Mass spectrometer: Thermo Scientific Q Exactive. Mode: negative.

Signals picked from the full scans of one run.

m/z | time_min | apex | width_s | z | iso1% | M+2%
239.093 | 3.97 | 2.7e5 | 8 | - | - | -
169.051 | 3.97 | 2.5e5 | 14 | - | - | -
148.040 | 3.98 | 4.5e5 | 21 | - | - | -
241.012 | 3.98 | 3.7e5 | 6 | - | - | -
243.088 | 3.98 | 3.2e5 | 14 | - | - | -
299.114 | 3.98 | 2.9e5 | 10 | - | - | -
271.228 | 3.98 | 2.4e5 | 6 | - | - | -
161.009 | 3.98 | 6.5e5 | 7 | - | - | -
301.130 | 3.98 | 3.7e5 | 7 | - | - | -
177.041 | 3.98 | 3.5e5 | 8 | - | - | -
285.135 | 3.98 | 2.9e5 | 8 | - | - | -
285.098 | 3.98 | 2.3e5 | 12 | - | - | -
189.004 | 3.99 | 1.4e6 | 8 | 1 | 8 | -
299.187 | 3.99 | 1.2e6 | 5 | 1 | 18 | -
117.019 | 3.99 | 1.1e6 | 10 | - | - | -
255.088 | 3.99 | 9.8e5 | 13 | 1 | 13 | -
265.075 | 3.99 | 8.5e5 | 5 | - | - | -
271.119 | 3.99 | 6.1e5 | 7 | 1 | 17 | -
167.035 | 3.99 | 5.2e5 | 11 | - | - | -
253.145 | 3.99 | 5.1e5 | 5 | 1 | 17 | -
227.093 | 3.99 | 4.8e5 | 8 | - | - | -
335.163 | 3.99 | 4.3e5 | 5 | - | - | -
287.114 | 3.99 | 4.1e5 | 11 | - | - | -
179.035 | 3.99 | 3.7e5 | 9 | - | - | -
359.172 | 3.99 | 3.4e5 | 6 | - | - | -
315.146 | 3.99 | 3.2e5 | 11 | - | - | -
269.176 | 3.99 | 3.2e5 | 6 | - | - | -
149.061 | 3.99 | 3.1e5 | 6 | - | - | -
255.124 | 3.99 | 3.0e5 | 7 | - | - | -
313.203 | 3.99 | 3.0e5 | 5 | - | - | -
201.041 | 3.99 | 3.0e5 | 8 | - | - | -
343.177 | 3.99 | 2.7e5 | 6 | - | - | -
313.131 | 3.99 | 2.6e5 | 6 | - | - | -
283.192 | 3.99 | 2.6e5 | 6 | - | - | -
159.030 | 3.99 | 2.6e5 | 14 | - | - | -
159.103 | 3.99 | 2.5e5 | 6 | - | - | -
315.182 | 3.99 | 2.2e5 | 12 | - | - | -
143.108 | 3.99 | 1.5e6 | 5 | 1 | 8 | -
202.091 | 3.99 | 1.4e6 | 5 | - | - | -
259.119 | 3.99 | 1.3e6 | 7 | 1 | 13 | -
229.108 | 3.99 | 7.8e5 | 16 | - | - | -
255.160 | 3.99 | 5.4e5 | 4 | 1 | 16 | -
555.273 | 3.99 | 4.0e5 | 4 | 1 | 34 | -
123.045 | 3.99 | 3.7e5 | 7 | - | - | -
185.046 | 3.99 | 3.5e5 | 13 | - | - | -
269.103 | 3.99 | 3.2e5 | 8 | - | - | -
271.155 | 3.99 | 2.9e5 | 8 | - | - | -
313.166 | 3.99 | 2.7e5 | 8 | - | - | -
285.171 | 3.99 | 2.7e5 | 7 | - | - | -
333.092 | 3.99 | 2.6e5 | 5 | - | - | -
238.068 | 3.99 | 2.6e5 | 5 | - | - | -
283.119 | 3.99 | 2.4e5 | 10 | - | - | -
216.096 | 3.99 | 2.3e5 | 12 | - | - | -
287.187 | 3.99 | 2.3e5 | 5 | - | - | -
271.192 | 3.99 | 2.2e5 | 5 | - | - | -
241.073 | 4.00 | 1.4e6 | 5 | 1 | 14 | -
241.108 | 4.00 | 4.1e5 | 10 | - | - | -
512.269 | 4.00 | 4.0e5 | 6 | 1 | 32 | -
197.082 | 4.00 | 3.1e5 | 7 | - | - | -
229.072 | 4.00 | 3.0e5 | 14 | - | - | -
163.077 | 4.00 | 2.8e5 | 5 | - | - | -
249.126 | 4.00 | 2.5e5 | 5 | - | - | -
226.122 | 4.00 | 2.2e5 | 5 | - | - | -
241.145 | 4.00 | 1.3e6 | 5 | 1 | 15 | -
257.103 | 4.00 | 9.3e5 | 8 | 1 | 14 | -
233.103 | 4.00 | 5.0e5 | 10 | - | - | -
259.083 | 4.00 | 4.7e5 | 10 | - | - | -
283.155 | 4.00 | 4.2e5 | 5 | - | - | -
189.041 | 4.00 | 4.1e5 | 19 | - | - | -
185.082 | 4.00 | 4.0e5 | 9 | - | - | -
241.031 | 4.00 | 3.8e5 | 5 | - | - | -
369.301 | 4.00 | 2.4e5 | 5 | - | - | -
297.171 | 4.00 | 2.3e5 | 5 | - | - | -
129.092 | 4.01 | 1.1e6 | 6 | 1 | 7 | -
187.098 | 4.01 | 4.4e5 | 9 | - | - | -
145.087 | 4.01 | 4.3e5 | 7 | - | - | -
113.061 | 4.01 | 3.9e5 | 8 | - | - | -
299.150 | 4.01 | 3.7e5 | 7 | - | - | -
211.134 | 4.01 | 2.8e5 | 5 | - | - | -
297.135 | 4.01 | 2.4e5 | 9 | - | - | -
157.051 | 4.01 | 8.3e5 | 9 | 1 | 11 | -
199.134 | 4.01 | 5.5e5 | 5 | - | - | -
257.140 | 4.01 | 4.9e5 | 8 | - | - | -
213.077 | 4.01 | 3.4e5 | 22 | - | - | -
239.129 | 4.01 | 3.3e5 | 5 | - | - | -
227.129 | 4.01 | 3.1e5 | 8 | - | - | -
183.066 | 4.01 | 2.5e5 | 18 | - | - | -
203.093 | 4.01 | 2.2e5 | 15 | - | - | -
95.025 | 4.02 | 1.7e6 | 4 | 1 | 5 | -
134.895 | 4.02 | 9.8e5 | 15 | - | - | -
243.124 | 4.02 | 7.5e5 | 6 | 1 | 11 | -
187.061 | 4.02 | 4.3e5 | 14 | - | - | -
145.014 | 4.02 | 3.6e5 | 16 | - | - | -
201.113 | 4.02 | 2.3e5 | 9 | - | - | -
840.532 | 4.03 | 8.8e5 | 6 | 1 | 50 | -
231.088 | 4.03 | 6.1e5 | 15 | 1 | 14 | -
507.273 | 4.03 | 6.0e5 | 6 | 1 | 26 | -
334.252 | 4.03 | 5.6e5 | 5 | 1 | 23 | 32
840.577 | 4.03 | 5.4e5 | 5 | 1 | 51 | -
864.577 | 4.03 | 3.8e5 | 5 | 1 | 53 | -
844.567 | 4.03 | 2.9e5 | 7 | 1 | 48 | 45
762.509 | 4.03 | 2.3e5 | 5 | 1 | 52 | -
136.892 | 4.03 | 3.2e5 | 11 | - | - | -
97.066 | 4.03 | 2.7e5 | 23 | - | - | -
90.019 | 4.04 | 4.6e5 | 20 | - | - | -
333.111 | 4.04 | 4.2e5 | 5 | - | - | -
816.533 | 4.05 | 1.5e6 | 6 | 1 | 49 | 40
842.535 | 4.05 | 3.4e5 | 5 | - | - | -
816.576 | 4.05 | 2.3e5 | 5 | 1 | 55 | -
313.100 | 4.05 | 4.0e5 | 5 | - | - | -
794.530 | 4.05 | 2.9e5 | 7 | - | - | -
98.967 | 4.06 | 1.0e6 | 33 | - | - | -
71.014 | 4.06 | 8.0e5 | 41 | - | - | -
159.066 | 4.06 | 2.7e5 | 7 | - | - | -
218.104 | 4.07 | 3.2e5 | 50 | - | - | -
792.533 | 4.08 | 6.4e5 | 7 | 1 | 51 | -
426.186 | 4.08 | 5.0e5 | 7 | - | - | -
118.001 | 4.10 | 2.2e5 | 151 | - | - | -
224.008 | 4.12 | 2.2e5 | 133 | - | - | -
159.066 | 4.16 | 2.4e5 | 1 | - | - | -
159.066 | 4.21 | 2.1e5 | 6 | - | - | -
106.041 | 4.25 | 2.4e5 | 1 | - | - | -
106.041 | 4.39 | 2.5e5 | 1 | - | - | -
330.919 | 4.46 | 2.8e5 | 94 | - | - | -
332.059 | 4.60 | 2.2e5 | 32 | - | - | -
185.118 | 4.62 | 4.1e5 | 18 | - | - | -
252.942 | 4.73 | 2.3e5 | 125 | - | - | -
171.103 | 5.16 | 1.0e6 | 22 | 1 | 9 | -
245.103 | 5.20 | 4.2e5 | 73 | - | - | -
199.098 | 5.46 | 3.0e5 | 47 | - | - | -
514.285 | 5.75 | 3.1e5 | 40 | - | - | -
800.008 | 6.13 | 2.2e5 | 13 | - | - | -
496.328 | 6.21 | 2.5e5 | 9 | - | - | -
554.657 | 6.22 | 2.2e5 | 4 | - | - | -
642.330 | 6.23 | 2.4e5 | 42 | - | - | -
169.070 | 6.29 | 3.5e5 | 67 | - | - | -
785.003 | 6.30 | 4.1e5 | 48 | - | - | -
785.669 | 6.37 | 2.7e5 | 44 | - | - | -
944.013 | 6.37 | 2.2e5 | 7 | - | - | -
550.662 | 6.38 | 3.0e5 | 58 | - | - | -
443.325 | 6.39 | 2.2e5 | 14 | - | - | -
839.338 | 6.44 | 3.6e5 | 53 | - | - | -
692.671 | 6.44 | 3.1e5 | 49 | - | - | -
551.994 | 6.45 | 4.5e5 | 86 | - | - | -
838.007 | 6.48 | 7.2e5 | 74 | - | - | -
658.001 | 6.48 | 2.2e5 | 48 | - | - | -
802.671 | 6.51 | 2.8e5 | 15 | - | - | -
515.327 | 6.52 | 3.9e5 | 49 | - | - | -
782.341 | 6.57 | 2.4e5 | 44 | - | - | -
551.328 | 6.58 | 4.2e5 | 56 | - | - | -
802.005 | 6.58 | 3.1e5 | 36 | - | - | -
766.005 | 6.58 | 2.9e5 | 24 | - | - | -
517.324 | 6.58 | 4.6e5 | 88 | - | - | -
783.006 | 6.58 | 3.5e5 | 45 | - | - | -
426.323 | 6.59 | 4.4e5 | 77 | - | - | -
835.344 | 6.60 | 2.5e5 | 5 | - | - | -
837.341 | 6.63 | 4.7e5 | 78 | - | - | -
428.985 | 6.63 | 4.0e5 | 76 | - | - | -
481.323 | 6.65 | 4.4e5 | 31 | - | - | -
694.668 | 6.65 | 6.1e5 | 79 | - | - | -
98.949 | 6.65 | 4.2e5 | 49 | - | - | -
553.991 | 6.65 | 3.3e5 | 39 | - | - | -
658.666 | 6.66 | 2.6e5 | 36 | - | - | -
659.998 | 6.67 | 2.6e5 | 42 | - | - | -
696.664 | 6.68 | 4.3e5 | 14 | - | - | -
492.487 | 6.70 | 4.2e5 | 107 | - | - | -
553.325 | 6.70 | 4.2e5 | 73 | - | - | -
463.655 | 6.70 | 3.8e5 | 10 | - | - | -
765.339 | 6.70 | 2.3e5 | 8 | - | - | -
589.327 | 6.71 | 2.4e5 | 1 | - | - | -
570.993 | 6.71 | 2.4e5 | 5 | - | - | -
445.322 | 6.72 | 5.8e5 | 68 | - | - | -
501.654 | 6.72 | 2.5e5 | 33 | - | - | -
641.664 | 6.72 | 2.8e5 | 29 | - | - | -
498.325 | 6.73 | 9.1e5 | 109 | - | - | -
497.660 | 6.73 | 7.6e5 | 83 | - | - | -
803.337 | 6.73 | 2.2e5 | 16 | - | - | -
640.333 | 6.74 | 2.5e5 | 9 | - | - | -
766.670 | 6.74 | 2.3e5 | 42 | - | - | -
498.991 | 6.75 | 9.6e5 | 105 | - | - | -
552.660 | 6.75 | 4.5e5 | 76 | - | - | -
408.655 | 6.75 | 2.8e5 | 33 | - | - | -
642.996 | 6.75 | 2.4e5 | 34 | - | - | -
767.336 | 6.75 | 2.3e5 | 9 | - | - | -
836.675 | 6.76 | 4.5e5 | 53 | - | - | -
464.321 | 6.76 | 2.7e5 | 39 | - | - | -
516.658 | 6.77 | 4.9e5 | 71 | - | - | -
697.330 | 6.77 | 3.1e5 | 42 | - | - | -
479.326 | 6.77 | 2.4e5 | 28 | - | - | -
481.989 | 6.77 | 3.3e5 | 70 | - | - | -
659.332 | 6.77 | 2.8e5 | 34 | - | - | -
569.995 | 6.77 | 2.2e5 | 20 | - | - | -
445.988 | 6.78 | 5.3e5 | 59 | - | - | -
783.672 | 6.78 | 3.6e5 | 72 | - | - | -
837.008 | 6.78 | 3.5e5 | 44 | 2 | 63 | -
274.483 | 6.78 | 3.0e5 | 60 | - | - | -
695.999 | 6.79 | 5.5e5 | 87 | - | - | -
496.994 | 6.79 | 4.9e5 | 74 | - | - | -
604.997 | 6.79 | 2.2e5 | 14 | - | - | -
838.673 | 6.80 | 3.9e5 | 58 | - | - | -
